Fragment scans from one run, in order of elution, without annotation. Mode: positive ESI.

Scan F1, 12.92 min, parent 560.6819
peak_mz      RA
-------------------------
124.1271     8
137.1719     4
165.1625     4
207.1834     4
368.3808     4
515.5847     4
543.6754     4
558.6417     4
558.7366     17
560.6819     100

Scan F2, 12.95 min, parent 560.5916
peak_mz      RA
-------------------------
101.0847     3
151.0955     2
166.1234     3
256.0190     3
291.1654     3
303.2976     3
424.2571     2
518.5546     3
558.6491     6
560.5914     100

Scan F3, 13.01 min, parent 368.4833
peak_mz      RA
-------------------------
106.0900     89
111.1032     75
133.1114     100
151.1711     72
162.1299     99
173.1187     85
228.2300     72
230.1833     81
320.2927     67
324.3832     87

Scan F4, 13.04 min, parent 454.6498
peak_mz      RA
-------------------------
47.9293      53
55.0220      54
93.0967      53
147.1639     57
178.1790     69
349.3442     66
427.1608     55
436.7180     56
437.3456     53
452.6777     100

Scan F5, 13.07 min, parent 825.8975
peak_mz      RA
-------------------------
184.1331     88
219.1348     54
307.1829     100
325.1971     72
381.2841     76
498.5957     42
520.6803     54
521.6885     57
628.8096     56
823.9168     44

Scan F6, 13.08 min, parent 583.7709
peak_mz      RA
-------------------------
124.1240     34
169.1251     18
264.3076     19
502.6615     17
520.6848     53
521.6821     45
522.6975     17
536.7535     100
537.7604     58
538.7535     17

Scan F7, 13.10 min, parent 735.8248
peak_mz      RA
-------------------------
179.1356     10
184.1333     100
209.1526     11
235.1397     17
253.1526     32
391.3928     15
392.3935     9
409.3949     9
494.7372     12
735.8276     12

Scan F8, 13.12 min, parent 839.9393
peak_mz      RA
-------------------------
101.1032     55
184.1344     100
185.1371     35
297.1920     51
523.7714     27
560.6881     43
561.6921     34
577.7098     25
780.8478     48
839.9436     60

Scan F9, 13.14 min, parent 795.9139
peak_mz      RA
-------------------------
123.1189     18
184.1340     100
259.2076     22
260.2394     20
370.3048     19
494.7390     29
522.7689     25
536.7435     20
560.6871     22
791.8431     19

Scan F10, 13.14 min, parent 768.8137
peak_mz      RA
-------------------------
105.1037     27
161.1527     26
184.1368     28
341.4185     53
561.6854     24
563.7151     22
627.7484     100
628.7485     89
629.7582     36
723.7270     22

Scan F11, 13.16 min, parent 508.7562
peak_mz      RA
-------------------------
85.0627      4
101.1052     5
102.1233     5
253.2138     5
374.3275     4
387.4185     4
422.9641     5
493.7303     8
506.5621     5
508.7578     100

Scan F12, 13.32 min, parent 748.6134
peak_mz      RA
-------------------------
133.0915     11
184.0726     100
185.0817     17
203.1031     10
422.0637     10
474.7676     12
509.4578     10
570.7886     10
605.5512     11
748.6162     12

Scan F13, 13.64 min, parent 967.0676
peak_mz      RA
-------------------------
205.1301     16
705.5645     17
743.6707     14
757.9137     14
796.4192     14
922.0047     100
922.1334     15
923.0094     24
924.0094     14
924.0781     16

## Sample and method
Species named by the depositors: Pseudomonas aeruginosa group
Mass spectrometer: maXis
Sample: setting: pH 6.5; material: sputum culture in artificial CF medium
Study: WinCF pH Experiments
MassIVE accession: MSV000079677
